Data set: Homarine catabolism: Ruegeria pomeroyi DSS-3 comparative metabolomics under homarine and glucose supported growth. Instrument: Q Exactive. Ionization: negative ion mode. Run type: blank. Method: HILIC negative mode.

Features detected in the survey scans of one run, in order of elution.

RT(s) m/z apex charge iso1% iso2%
35 192.911 3.3e4 - - -
36 164.046 3.7e4 - - -
37 146.965 7.6e4 - - -
37 61.016 7.3e4 - - -
37 61.010 4.6e4 - - -
38 80.965 3.5e4 - - -
38 61.026 3.4e4 - - -
38 80.916 3.3e4 - - -
39 135.030 4.8e4 - - -
39 226.988 4.5e4 - - -
40 116.024 4.3e4 - - -
41 206.046 4.7e4 - - -
42 61.014 5.3e4 - - -
42 339.200 5.1e4 - - -
42 123.901 5.0e4 - - -
42 107.037 3.3e4 - - -
43 297.153 3.7e4 - - -
44 61.002 1.7e5 - - -
44 164.034 3.8e4 - - -
44 204.913 3.2e4 - - -
46 115.006 3.8e4 - - -
47 138.030 4.6e4 - - -
47 188.939 4.5e4 - - -
47 138.909 3.6e4 - - -
48 214.081 1.4e5 - - -
48 248.080 6.3e4 - - -
48 172.062 4.7e4 - - -
48 236.124 3.4e4 - - -
49 135.055 3.3e4 - - -
49 187.061 3.2e4 - - -
50 226.978 3.9e4 - - -
51 100.003 3.7e4 - - -
51 265.157 3.6e4 - - -
52 165.077 4.2e4 - - -
52 115.050 3.7e4 - - -
53 109.051 3.5e4 - - -
53 165.019 3.3e4 - - -
54 146.035 5.1e4 - - -
54 161.046 4.9e4 - - -
54 126.030 4.5e4 - - -
54 110.043 4.2e4 - - -
54 171.102 4.1e4 - - -
54 311.295 4.1e4 - - -
54 72.992 3.9e4 - - -
54 190.073 3.9e4 - - -
54 250.145 3.5e4 - - -
55 122.966 5.1e4 - - -
55 61.026 5.1e4 - - -
55 228.932 3.9e4 - - -
56 170.996 3.9e4 - - -
56 226.970 3.7e4 - - -
56 107.037 3.7e4 - - -
57 61.017 1.1e5 - - -
58 100.984 9.3e4 - - -
59 474.286 3.9e4 - - -
59 88.987 3.5e4 - - -
62 90.009 7.4e4 - - -
62 140.046 4.9e4 - - -
62 339.200 4.4e4 - - -
63 272.883 4.2e4 - - -
63 194.939 4.1e4 - - -
63 165.019 3.3e4 - - -
64 61.036 7.4e4 - - -
66 188.939 4.4e4 - - -
67 117.928 1.1e5 - - -
67 164.046 5.2e4 - - -
67 116.034 4.9e4 - - -
67 138.909 3.9e4 - - -
67 235.953 3.9e4 - - -
67 183.067 3.7e4 - - -
67 100.003 3.4e4 - - -
67 126.030 3.3e4 - - -
68 80.916 4.3e4 - - -
68 283.630 3.7e4 - - -
69 131.035 1.7e5 - - -
69 159.067 1.3e5 - - -
69 172.062 9.6e4 - - -
69 173.082 7.9e4 - - -
69 135.055 5.2e4 - - -
69 114.935 4.2e4 - - -
69 184.062 4.2e4 - - -
69 226.960 3.8e4 - - -
69 120.019 3.3e4 - - -
69 216.089 3.2e4 - - -
70 61.016 1.1e5 - - -
70 250.145 5.0e4 - - -
72 161.082 5.8e4 - - -
72 479.069 5.1e4 - - -
72 160.051 5.1e4 - - -
72 174.078 5.0e4 - - -
72 94.029 4.5e4 - - -
72 123.019 4.3e4 - - -
72 859.379 4.0e4 - - -
72 78.918 3.2e4 - - -
72 140.046 3.2e4 - - -
73 170.996 3.8e4 - - -
74 429.073 8.4e4 - - -
74 465.039 8.0e4 - - -
74 683.276 4.5e4 - - -
74 96.976 1.5e5 - - -
74 426.968 1.2e5 - - -
74 82.953 3.6e4 - - -
74 118.926 3.5e4 - - -
75 415.057 8.8e4 - - -
75 481.034 8.6e4 - - -
75 239.059 7.1e4 - - -
75 379.076 6.7e4 - - -
75 539.379 3.7e4 - - -
76 298.943 3.4e5 - - -
76 121.051 2.4e5 - - -
76 611.255 2.3e5 1 33 -
76 163.062 2.1e5 - - -
76 66.008 1.3e5 - - -
76 135.067 1.0e5 - - -
76 165.040 8.4e4 - - -
76 165.077 6.8e4 - - -
76 226.954 3.6e4 - - -
77 401.027 1.5e5 - - -
77 381.021 6.0e4 - - -
77 61.016 4.5e4 - - -
77 445.034 4.4e4 - - -
78 417.022 2.0e5 - - -
78 481.338 5.6e4 - - -
78 76.003 4.0e4 - - -
78 185.082 3.5e4 - - -
79 365.060 1.9e5 - - -
79 315.064 1.7e5 - - -
79 337.015 1.0e5 - - -
79 76.987 9.4e4 - - -
79 239.067 4.0e4 - - -
80 567.229 2.3e5 1 31 -
80 265.148 3.9e4 - - -
80 187.062 3.7e4 - - -
80 387.169 3.7e4 - - -
80 349.202 3.2e4 - - -
81 168.989 1.9e5 - - -
81 287.032 1.5e5 - - -
81 212.979 1.1e5 - - -
81 248.581 5.1e4 - - -
81 381.055 5.0e4 - - -
81 132.019 3.2e4 - - -
82 294.179 7.5e4 - - -
82 331.058 4.7e4 - - -
83 353.010 1.7e5 - - -
83 224.056 8.2e4 - - -
83 347.186 3.6e4 - - -
83 391.124 3.2e4 - - -
83 237.035 1.9e5 - - -
83 273.003 7.5e4 - - -
83 241.144 6.4e4 - - -
83 61.027 4.0e4 - - -
83 197.154 3.4e4 - - -
84 293.176 3.3e5 - - -
84 248.080 1.4e5 - - -
84 343.155 3.5e4 - - -
85 401.088 1.7e5 1 30 -
85 319.103 5.7e4 - - -
85 61.004 5.1e4 - - -
85 329.127 4.5e4 - - -
85 207.066 4.5e4 - - -
85 185.154 3.5e4 - - -
85 115.006 3.5e4 - - -
85 421.281 3.3e4 - - -
85 80.916 3.3e4 - - -
86 61.017 1.1e5 - - -
86 567.265 4.6e4 - - -
86 203.013 4.1e4 - - -
86 539.234 3.6e4 - - -
86 331.155 3.4e4 - - -
87 253.144 7.1e4 - - -
87 162.981 5.7e4 - - -
87 187.133 4.9e4 - - -
87 317.043 4.7e4 - - -
88 163.062 2.2e5 - - -
88 122.035 2.0e5 - - -
88 147.067 1.7e5 - - -
88 175.062 1.4e5 - - -
88 171.138 1.3e5 - - -
88 202.073 7.6e4 - - -
88 213.149 5.8e4 - - -
88 165.077 3.9e4 - - -
89 423.296 8.0e4 - - -
89 225.113 5.6e4 - - -
89 226.946 4.6e4 - - -
89 345.171 3.8e4 - - -
89 363.239 3.6e4 - - -
90 173.117 1.4e5 - - -
90 199.170 1.2e5 - - -
90 505.229 4.0e4 - - -
91 61.036 8.7e4 - - -
92 365.254 9.2e4 - - -
92 199.133 8.2e4 - - -
92 193.107 4.5e4 - - -
92 78.918 4.5e4 - - -
92 157.011 4.3e4 - - -
92 283.119 3.2e4 - - -
93 61.115 1.5e5 - - -
93 61.016 1.3e5 - - -
93 241.072 7.7e4 - - -
93 80.011 6.4e4 - - -
93 267.124 6.1e4 - - -
93 221.081 4.4e4 - - -
93 82.960 4.2e4 - - -
93 329.176 4.2e4 - - -
93 82.029 2.3e5 - - -
93 61.001 2.3e5 - - -
93 177.091 7.2e4 - - -
93 159.102 5.1e4 - - -
93 427.091 4.6e4 - - -
93 173.005 4.5e4 - - -
93 271.119 4.5e4 - - -
94 121.051 3.2e5 - - -
94 92.024 2.9e5 - - -
94 66.008 2.4e5 - - -
94 136.051 2.3e5 - - -
94 122.035 2.2e5 - - -
94 163.062 2.1e5 - - -
94 148.051 1.9e5 - - -
94 227.092 1.8e5 - - -
94 95.024 1.7e5 - - -
94 107.024 1.5e5 - - -
94 138.066 1.2e5 - - -
94 125.034 1.1e5 - - -
94 186.078 1.1e5 - - -
94 177.077 1.1e5 - - -
94 108.019 9.9e4 - - -
94 149.046 9.7e4 - - -
94 98.035 6.4e4 - - -
94 152.046 6.2e4 - - -
94 313.144 6.0e4 - - -
94 161.046 5.9e4 - - -
94 357.119 4.8e4 - - -
94 173.046 4.4e4 - - -
94 84.027 4.2e4 - - -
95 145.051 2.5e5 - - -
95 133.051 2.3e5 - - -
95 131.035 2.2e5 - - -
95 288.997 1.6e5 - - -
95 159.067 1.4e5 - - -
95 198.078 8.8e4 - - -
95 189.077 8.8e4 - - -
95 90.009 6.6e4 - - -
95 126.030 4.3e4 - - -
95 89.013 4.3e4 - - -
95 150.030 4.2e4 - - -
95 271.086 4.1e4 - - -
95 307.212 3.7e4 - - -
96 319.140 2.2e5 - - -
96 61.025 5.1e4 - - -
96 305.197 4.8e4 - - -
96 283.630 4.2e4 - - -
96 265.157 3.8e4 - - -
97 210.059 1.6e5 - - -
97 179.034 9.7e4 - - -
97 67.029 6.7e4 - - -
97 211.133 4.9e4 - - -
97 110.043 4.0e4 - - -
97 201.113 3.8e4 - - -
98 185.118 8.2e4 - - -
98 228.069 4.6e4 - - -
99 197.081 1.1e5 - - -
99 165.040 1.1e5 - - -
99 117.091 9.0e4 - - -
99 221.118 4.9e4 - - -
99 187.097 4.3e4 - - -
99 193.014 3.2e4 - - -
100 226.937 5.3e4 - - -
101 113.076 1.8e5 - - -
101 225.007 7.6e4 - - -
101 72.992 4.3e4 - - -
102 283.637 4.6e4 - - -
103 129.091 3.2e5 - - -
103 159.007 1.1e5 - - -
103 61.036 1.0e5 - - -
103 165.018 7.0e4 - - -
103 145.086 5.4e4 - - -
103 242.176 2.3e5 - - -
103 333.119 9.4e4 - - -
103 329.124 4.3e4 - - -
103 227.056 3.9e4 - - -
104 171.102 2.1e5 - - -
104 80.916 5.4e4 - - -
104 245.067 4.9e4 - - -
104 214.968 4.9e4 - - -
104 225.076 4.8e4 - - -
104 119.024 4.2e4 - - -
104 226.181 4.1e4 - - -
105 99.925 4.7e4 - - -
106 61.017 1.3e5 - - -
106 273.098 7.2e4 - - -
106 164.046 4.0e4 - - -
106 126.030 3.4e4 - - -
106 148.112 3.3e4 - - -
107 95.975 5.0e4 - - -
107 61.986 4.2e4 - - -
108 68.995 8.9e4 - - -
108 169.013 6.4e4 - - -
108 100.003 4.3e4 - - -
108 146.035 4.1e4 - - -
109 185.154 4.1e4 - - -
109 182.045 3.4e4 - - -
110 207.012 1.0e5 - - -
110 123.901 5.0e4 - - -
110 226.928 4.5e4 - - -
110 118.004 4.0e4 - - -
110 122.966 3.9e4 - - -
111 212.005 3.9e4 - - -
112 196.010 1.1e5 - - -
112 375.129 8.2e4 - - -
112 187.133 3.4e4 - - -
113 255.087 9.7e4 - - -
113 238.128 6.7e4 - - -
113 202.073 5.6e4 - - -
113 61.026 5.6e4 - - -
113 216.089 5.4e4 - - -
113 89.013 5.2e4 - - -
113 210.078 4.2e4 - - -
114 296.142 7.6e4 - - -
114 116.906 6.7e4 - - -
114 199.097 5.8e4 - - -
114 160.083 4.3e4 - - -
114 173.957 4.0e4 - - -
114 339.200 4.0e4 - - -
114 157.011 3.9e4 - - -
114 155.070 3.9e4 - - -
114 199.061 3.7e4 - - -
114 201.077 3.2e4 - - -
115 117.091 9.0e4 - - -
115 118.903 5.3e4 - - -
116 149.060 2.5e5 1 14 -
116 183.102 1.8e5 - - -
116 199.006 1.1e5 - - -
116 146.024 5.9e4 - - -
117 61.015 6.9e4 - - -
117 193.066 4.5e4 - - -
117 98.035 4.0e4 - - -
117 116.034 3.4e4 - - -
118 180.033 2.6e5 - - -
118 163.039 1.8e5 - - -
118 305.124 1.1e5 - - -
118 137.023 4.1e4 - - -
118 111.044 3.3e4 - - -
118 373.081 6.3e4 - - -
118 195.905 4.8e4 - - -
118 123.066 4.0e4 - - -
118 122.071 3.9e4 - - -
118 150.082 3.9e4 - - -
118 138.030 3.8e4 - - -
118 241.217 3.4e4 - - -
119 226.925 4.8e4 - - -
119 182.075 4.5e4 - - -
119 272.883 3.7e4 - - -
119 168.029 3.4e4 - - -
120 138.019 2.4e5 - - -
120 148.070 1.8e5 - - -
120 171.011 1.3e5 - - -
120 183.082 9.5e4 - - -
120 159.102 5.7e4 - - -
121 169.066 1.9e5 - - -
121 153.071 5.1e4 - - -
121 164.034 4.7e4 - - -
121 161.046 4.2e4 - - -
121 118.926 3.3e4 - - -
122 125.076 7.4e4 - - -
122 241.072 3.4e4 - - -
123 131.070 1.3e5 - - -
123 213.043 6.6e4 - - -
123 195.082 6.3e4 - - -
123 265.157 3.2e4 - - -
124 157.086 7.8e4 - - -
124 245.103 5.2e4 - - -
124 161.082 5.0e4 - - -
124 150.049 4.6e4 - - -
124 474.285 4.4e4 - - -
126 121.051 2.7e5 - - -
126 130.040 2.6e5 - - -
126 157.051 1.7e5 - - -
126 150.066 1.5e5 - - -
126 135.067 1.2e5 - - -
126 76.987 8.6e4 - - -
126 158.071 5.0e4 - - -
126 107.037 5.0e4 - - -
126 206.162 4.7e4 - - -
126 122.966 4.6e4 - - -
126 94.029 4.4e4 - - -
126 183.067 4.4e4 - - -
126 297.028 4.0e4 - - -
126 120.019 3.9e4 - - -
126 78.918 3.7e4 - - -
127 135.044 1.2e5 - - -
127 363.130 9.0e4 - - -
127 197.061 8.1e4 - - -
128 154.086 9.3e4 - - -
128 193.107 7.2e4 - - -
128 141.019 4.8e4 - - -
128 151.039 4.7e4 - - -
128 228.070 4.5e4 - - -
128 285.271 3.8e4 - - -
129 169.086 1.0e5 - - -
129 151.092 8.9e4 - - -
